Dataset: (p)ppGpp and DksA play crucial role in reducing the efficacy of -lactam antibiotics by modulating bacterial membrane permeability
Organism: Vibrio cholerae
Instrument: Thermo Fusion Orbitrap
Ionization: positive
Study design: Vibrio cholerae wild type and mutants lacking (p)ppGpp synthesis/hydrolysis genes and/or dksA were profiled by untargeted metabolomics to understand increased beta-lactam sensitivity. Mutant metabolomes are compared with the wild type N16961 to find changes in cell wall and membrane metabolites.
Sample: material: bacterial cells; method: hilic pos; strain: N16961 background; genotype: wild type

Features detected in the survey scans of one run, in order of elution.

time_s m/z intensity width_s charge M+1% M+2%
419 260.7609 2.2e4 27 - - -
419 137.1325 2.0e4 81 - - -
419 310.7639 2.0e4 28 - - -
419 226.8208 1.9e4 27 - - -
419 384.6962 1.8e4 27 - - -
419 320.7168 1.8e4 19 - - -
419 244.7870 1.6e4 23 - - -
419 382.6988 1.6e4 27 - - -
419 175.1329 1.6e4 211 - - -
419 336.6907 1.5e4 27 - - -
419 302.7507 1.4e4 23 - - -
419 228.8179 1.4e4 28 - - -
419 292.7926 1.3e4 27 - - -
419 104.9924 1.2e4 53 - - -
419 322.7141 1.1e4 25 - - -
419 300.7534 1.1e4 25 - - -
419 188.8254 1.0e4 32 - - -
419 274.8264 1.0e4 25 - - -
419 368.7224 1.0e4 27 - - -
419 136.1050 9.9e3 48 - - -
419 195.1229 9.4e3 50 - - -
419 546.6532 8.5e3 16 - - -
419 118.0944 7.0e3 18 - - -
419 191.1278 6.9e3 14 - - -
419 410.6233 6.2e3 18 - - -
421 132.0880 4.1e4 7 - - -
421 242.7947 3.5e4 32 - - -
421 290.8004 2.7e4 19 - - -
421 244.7920 2.6e4 28 - - -
421 316.7274 1.5e4 21 - - -
421 318.7247 1.5e4 25 - - -
421 280.1625 1.4e4 85 - - -
421 364.7330 1.4e4 25 - - -
421 445.1202 1.4e4 64 - - -
421 408.7229 1.2e4 27 - - -
421 250.8653 1.1e4 25 - - -
421 366.7306 1.0e4 12 - - -
421 484.6528 1.0e4 16 - - -
421 246.7896 9.1e3 12 - - -
421 200.8939 8.2e3 23 - - -
421 334.7902 7.9e3 25 - - -
421 155.1431 5.6e3 12 - - -
423 324.7405 4.5e4 18 - - -
423 326.7379 3.4e4 16 - - -
423 400.6704 2.6e4 9 - - -
423 372.7461 1.7e4 12 - - -
423 292.7979 1.2e4 16 - - -
423 562.6273 1.2e4 9 - - -
423 500.6270 7.9e3 7 - - -
425 308.7720 5.4e4 12 - - -
425 390.7179 4.8e4 12 - - -
425 846.3084 4.3e4 7 - - -
425 352.7618 4.2e4 12 - - -
425 614.6749 3.8e4 11 - - -
425 424.6968 2.4e4 14 - - -
425 426.6942 2.0e4 14 - - -
425 382.7046 1.9e4 11 - - -
425 380.7069 1.9e4 14 - - -
425 624.6092 1.5e4 11 - - -
425 488.6948 1.3e4 9 - - -
425 526.6507 1.3e4 11 - - -
425 328.7354 1.2e4 12 - - -
425 688.6077 8.9e3 11 - - -
426 612.6772 6.4e4 11 - - -
426 370.7539 5.9e4 11 - - -
426 450.7204 5.7e4 12 - - -
426 576.7005 5.0e4 9 - - -
426 676.6570 4.9e4 9 - - -
426 252.8055 4.7e4 12 - - -
426 278.8297 4.6e4 11 - - -
426 452.7181 4.6e4 12 - - -
426 478.7422 4.5e4 9 - - -
426 416.7419 3.9e4 9 - - -
426 116.8910 3.7e4 12 - - -
426 552.6745 3.5e4 11 - - -
426 712.6336 3.1e4 9 - - -
426 512.7211 2.8e4 9 - - -
426 514.7001 2.8e4 9 - - -
426 578.6985 2.4e4 9 - - -
426 750.5888 2.4e4 9 - - -
426 438.7884 2.4e4 9 - - -
426 752.5873 2.4e4 9 - - -
426 538.7444 2.4e4 9 - - -
426 650.6518 2.1e4 7 - - -
426 140.9176 2.1e4 7 - - -
426 486.6971 2.0e4 9 - - -
426 852.5428 2.0e4 9 - - -
426 137.0341 1.9e4 7 - - -
426 317.1151 1.9e4 14 - - -
426 436.8092 1.9e4 7 - - -
426 98.9260 1.7e4 11 - - -
426 788.5640 1.7e4 9 - - -
426 512.7397 1.6e4 7 - - -
426 357.2403 1.5e4 11 - - -
426 786.5655 1.3e4 9 - - -
426 454.7158 1.3e4 9 - - -
426 452.6998 1.1e4 7 - - -
428 140.9365 8.0e4 11 - - -
428 310.8473 7.9e4 7 - - -
428 428.7959 7.9e4 7 - - -
428 304.8629 7.7e4 7 - - -
428 418.8537 7.4e4 7 - - -
428 474.7836 6.8e4 7 - - -
428 79.9899 6.8e4 11 - - -
428 414.7625 6.6e4 9 - - -
428 356.8555 6.3e4 9 - - -
428 432.8509 6.3e4 7 - - -
428 634.7424 6.2e4 7 - - -
428 336.8527 5.8e4 7 - - -
428 378.7861 5.8e4 11 - - -
428 350.7825 5.7e4 9 - - -
428 302.9046 5.6e4 9 - - -
428 672.6987 5.2e4 7 - - -
428 268.8368 5.2e4 9 - - -
428 674.6784 5.2e4 7 - - -
428 336.8716 5.1e4 7 - - -
428 456.7908 5.1e4 7 - - -
428 388.8606 5.0e4 7 - - -
428 406.8267 5.0e4 11 - - -
428 512.8743 5.0e4 9 - - -
428 534.7862 4.8e4 7 - - -
428 210.8727 4.7e4 9 - - -
428 610.6982 4.6e4 9 - - -
428 376.8256 4.6e4 7 - - -
428 294.8799 4.6e4 7 - - -
428 636.7219 4.5e4 7 - - -
428 476.7629 4.4e4 7 - - -
428 446.7618 4.3e4 12 - - -
428 572.7420 4.3e4 7 - - -
428 454.8325 4.3e4 7 - - -
428 278.8661 4.2e4 7 - - -
428 194.9047 4.1e4 7 - - -
428 360.8124 4.0e4 9 - - -
428 674.6965 3.9e4 7 - - -
428 574.7212 3.9e4 7 - - -
428 289.1412 3.9e4 12 - - -
428 536.7654 3.6e4 7 - - -
428 448.7596 3.6e4 7 - - -
428 416.8955 3.5e4 7 - - -
428 322.8748 3.4e4 7 - - -
428 510.7416 3.4e4 7 - - -
428 448.7412 3.4e4 9 - - -
428 483.0760 3.3e4 11 1 40 -
428 434.8299 3.3e4 11 - - -
428 648.6538 2.8e4 9 - - -
428 294.9294 2.8e4 12 - - -
428 404.7513 2.6e4 9 - - -
428 676.6748 2.5e4 7 - - -
428 317.9238 2.5e4 7 - - -
428 334.8151 2.5e4 7 - - -
428 612.6960 2.4e4 7 - - -
428 276.9078 2.2e4 9 - - -
428 358.8536 2.0e4 9 - - -
428 458.7898 2.0e4 9 - - -
428 638.7198 2.0e4 7 - - -
428 139.9148 2.0e4 11 - - -
428 536.7838 1.8e4 7 - - -
428 710.6542 1.8e4 7 - - -
428 273.1099 1.8e4 11 - - -
428 338.8510 1.7e4 7 - - -
428 340.8302 1.6e4 7 - - -
428 406.7494 1.6e4 7 - - -
428 548.6975 1.6e4 7 - - -
428 457.2716 1.5e4 9 - - -
428 170.8593 1.4e4 14 - - -
428 414.2154 1.3e4 11 - - -
428 371.2557 1.2e4 7 - - -
428 616.6730 1.0e4 9 - - -
428 201.0888 9.7e3 16 - - -
430 638.7009 7.6e4 9 - - -
430 350.7641 7.2e4 12 - - -
430 388.7201 7.1e4 12 - - -
430 168.8622 5.5e4 12 - - -
430 338.8320 4.6e4 11 - - -
430 650.6331 4.2e4 11 - - -
430 450.7389 2.8e4 7 - - -
430 776.6132 2.6e4 7 - - -
430 812.5895 2.3e4 9 - - -
430 312.8083 2.1e4 12 - - -
430 714.6320 1.9e4 9 - - -
430 814.5883 1.9e4 9 - - -
430 488.6765 1.8e4 9 - - -
430 316.8430 1.6e4 11 - - -
430 329.1726 1.6e4 12 - - -
430 392.7158 1.6e4 9 - - -
430 516.6983 1.6e4 7 - - -
430 293.1748 1.2e4 62 - - -
432 169.0374 4.0e4 14 - - -
432 660.6830 1.6e4 11 - - -
432 622.7267 1.4e4 11 - - -
433 204.9276 2.8e4 12 - - -
435 287.2217 1.7e4 60 - - -
437 356.9134 7.9e4 14 - - -
437 308.9077 6.9e4 14 - - -
439 504.8882 8.0e4 12 - - -
439 246.9331 7.6e4 12 - - -
439 520.9455 6.9e4 10 - - -
439 460.9241 6.7e4 12 - - -
439 162.9510 6.0e4 14 - - -
439 130.9578 5.7e4 14 - - -
439 204.9405 4.8e4 14 - - -
439 273.1672 4.7e4 18 - - -
439 270.9123 4.5e4 14 - - -
439 106.9717 4.1e4 14 - - -
439 294.9180 3.3e4 12 - - -
440 328.9542 8.1e4 10 - - -
440 186.9633 7.7e4 9 - - -
440 604.4330 6.9e4 7 - - -
440 469.4482 6.7e4 9 - - -
440 564.9095 6.0e4 10 - - -
440 791.8983 6.0e4 7 - - -
440 645.4348 5.7e4 7 - - -
440 366.9498 4.9e4 10 - - -
440 482.9428 4.7e4 9 - - -
440 564.9461 4.2e4 9 - - -
440 384.9083 3.3e4 10 - - -
442 584.9433 8.1e4 7 - - -
442 492.9428 7.7e4 10 - - -
442 467.1021 7.3e4 12 - - -
442 727.4378 7.1e4 7 2 129 -
442 410.9571 7.0e4 9 - - -
442 637.9256 7.0e4 7 - - -
442 712.9204 7.0e4 7 - - -
442 322.9703 6.4e4 10 - - -
442 598.9904 6.2e4 9 - - -
442 510.9378 5.9e4 9 - - -
442 328.9362 5.2e4 10 - - -
442 870.9394 5.1e4 7 - - -
442 902.9228 5.0e4 7 - - -
442 492.9600 4.9e4 7 - - -
442 203.0810 4.9e4 14 - - -
442 236.9335 4.7e4 12 - - -
442 952.9436 4.1e4 7 - - -
442 434.9841 3.8e4 9 - - -
442 185.1149 3.6e4 14 - - -
442 157.0836 3.2e4 12 - - -
442 272.9549 3.1e4 12 - - -
444 105.0059 8.1e4 7 - - -
444 706.9337 7.7e4 10 - - -
444 516.9665 7.5e4 9 - - -
444 630.9173 7.4e4 9 - - -
444 186.9656 7.0e4 10 - - -
444 502.9713 7.0e4 9 - - -
444 640.9398 6.9e4 7 - - -
444 816.9265 6.3e4 7 - - -
444 660.9070 6.1e4 10 - - -
444 488.9140 6.0e4 12 - - -
444 570.9172 5.9e4 10 - - -
444 294.9390 5.8e4 12 - - -
444 188.9537 5.3e4 14 - - -
444 548.9145 5.0e4 9 - - -
444 730.8945 4.9e4 10 - - -
444 598.9692 4.8e4 9 - - -
444 594.9353 4.5e4 10 - - -
444 352.9154 4.2e4 10 - - -
444 608.9360 3.9e4 9 - - -
444 105.0027 3.5e4 14 - - -
444 203.0855 3.4e4 14 - - -
446 496.9012 7.4e4 12 - - -
446 482.9065 6.5e4 10 - - -
446 82.9450 6.5e4 16 - - -
446 464.9527 6.1e4 12 - - -
446 578.9040 5.7e4 12 - - -
446 244.9597 5.7e4 14 - - -
446 638.9258 5.1e4 10 - - -
446 430.9293 5.0e4 12 - - -
446 626.9097 4.6e4 10 - - -
446 512.9325 4.4e4 12 - - -
446 260.9279 4.3e4 14 - - -
447 324.9076 4.7e4 5 - - -
447 153.0635 4.7e4 7 - - -
447 258.9358 4.6e4 7 - - -
447 284.8892 4.1e4 7 - - -
447 262.9815 3.0e4 7 - - -
447 220.9414 2.8e4 9 - - -
449 242.8786 7.5e4 7 - - -
449 282.8970 3.5e4 7 - - -
449 284.8633 3.4e4 5 - - -
449 218.9174 3.0e4 11 - - -
449 310.8476 2.9e4 5 - - -
449 392.8327 2.3e4 5 - - -
449 366.8089 1.6e4 7 - - -
451 266.8657 7.1e4 9 - - -
451 324.8243 5.2e4 11 - - -
451 202.8860 3.1e4 11 - - -
451 300.8372 2.8e4 9 - - -
451 260.8447 2.3e4 7 - - -
451 244.8757 2.3e4 9 - - -
451 350.8480 2.2e4 7 - - -
451 348.8688 2.2e4 9 - - -
451 326.8216 1.8e4 11 - - -
451 470.8071 1.6e4 7 - - -
451 262.8418 1.4e4 12 - - -
451 382.7827 1.3e4 9 - - -
451 340.8556 1.2e4 12 - - -
451 302.8422 1.2e4 9 - - -
451 318.8033 1.2e4 9 - - -
451 220.9144 1.1e4 9 - - -
451 268.8640 1.1e4 9 - - -
451 548.7815 6.4e3 7 - - -
453 200.8939 6.0e4 16 - - -
453 258.8525 5.2e4 12 - - -
453 180.9040 4.2e4 25 - - -
453 316.8112 2.8e4 12 - - -
453 318.8084 1.8e4 12 - - -
453 260.8499 1.5e4 12 - - -
453 238.8626 1.4e4 14 - - -
453 322.8322 1.3e4 16 - - -
453 268.8055 1.1e4 14 - - -
453 194.8730 1.1e4 12 - - -
453 384.7803 1.1e4 11 - - -
453 486.7810 1.1e4 11 - - -
453 366.8219 1.0e4 11 - - -
453 320.8004 1.0e4 9 - - -
453 428.0368 1.0e4 75 - - -
453 196.8700 9.7e3 11 - - -
453 400.7542 9.5e3 18 - - -
453 87.0918 9.2e3 9 - - -
453 344.8400 6.6e3 23 - - -
453 99.0554 6.0e3 18 - - -
454 96.9219 5.4e4 73 - - -
454 282.8396 3.6e4 28 - - -
454 138.9383 3.5e4 48 - - -
454 83.0605 2.7e4 272 - - -
454 276.8187 2.7e4 16 - - -
454 340.7983 2.6e4 20 - - -
454 98.9190 2.1e4 57 - - -
454 332.7851 1.9e4 23 - - -
454 234.8913 1.9e4 20 - - -
454 300.8631 1.8e4 16 - - -
454 336.7745 1.4e4 12 - - -
454 334.7774 1.3e4 14 - - -
454 298.8710 1.1e4 34 - - -
454 202.8920 9.5e3 20 - - -
454 378.2221 9.2e3 7 - - -
454 380.7909 9.2e3 7 - - -
454 278.9556 9.0e3 37 - - -
454 108.0557 8.8e3 112 - - -
454 270.8026 8.2e3 34 - - -
454 356.8296 7.8e3 11 - - -
454 410.7070 7.1e3 9 - - -
454 302.8604 7.0e3 7 - - -
454 382.7960 6.4e3 25 - - -
454 318.8346 5.7e3 28 - - -
456 148.6567 2.0e4 50 - - -
456 138.0663 1.9e4 115 - - -
456 352.7484 1.6e4 32 - - -
456 278.8158 1.6e4 18 - - -
456 316.8370 1.5e4 41 - - -
456 334.7823 1.3e4 20 - - -
456 315.2531 1.0e4 289 - - -
456 358.8217 9.0e3 9 - - -
456 284.8377 8.7e3 25 - - -
456 228.8130 6.9e3 50 - - -
456 374.7956 6.2e3 16 - - -
458 131.1180 3.8e4 90 - - -
458 174.1601 2.2e4 101 - - -
458 122.9246 1.1e4 44 - - -
458 344.7352 6.5e3 34 - - -
458 376.7931 6.4e3 9 - - -
458 137.1074 6.0e3 32 - - -
460 274.8265 3.3e4 41 - - -
460 216.8678 3.1e4 110 - - -
460 156.0768 2.6e4 82 - - -
460 218.8600 2.4e4 28 - - -
460 348.0704 1.4e4 53 - - -
460 276.8239 1.4e4 32 - - -
460 376.2595 1.4e4 83 - - -
460 350.7511 1.3e4 30 - - -
460 360.9782 1.2e4 167 - - -
460 312.7952 6.7e3 34 - - -
460 380.8167 5.8e3 14 - - -
460 399.1446 5.7e3 16 - - -
460 512.7079 5.6e3 11 - - -
461 296.3061 2.5e4 44 - - -
461 294.7899 1.8e4 50 - - -
461 210.8469 1.4e4 28 - - -
461 148.0605 1.1e4 89 - - -
461 358.7698 1.0e4 39 - - -
461 414.7307 9.2e3 21 - - -
461 247.1652 8.2e3 39 - - -
461 394.7464 8.0e3 21 - - -
461 255.2431 7.8e3 309 - - -
461 220.8574 7.3e3 23 - - -
461 128.0819 6.3e3 16 - - -
461 406.7177 5.6e3 11 - - -
461 296.7874 5.5e3 16 - - -
463 127.1231 4.3e4 59 - - -
463 298.8136 2.4e4 156 - - -
463 158.9220 2.2e4 76 - - -
463 271.1307 2.0e4 197 - - -
463 356.7722 1.9e4 41 - - -
463 366.7249 1.6e4 37 - - -
463 284.7794 1.5e4 53 - - -
463 254.8365 1.4e4 50 - - -
463 297.0582 1.3e4 161 - - -
463 212.8441 9.8e3 21 - - -
463 452.7048 7.8e3 23 - - -
463 300.8117 7.6e3 59 - - -
463 416.7283 7.3e3 16 - - -
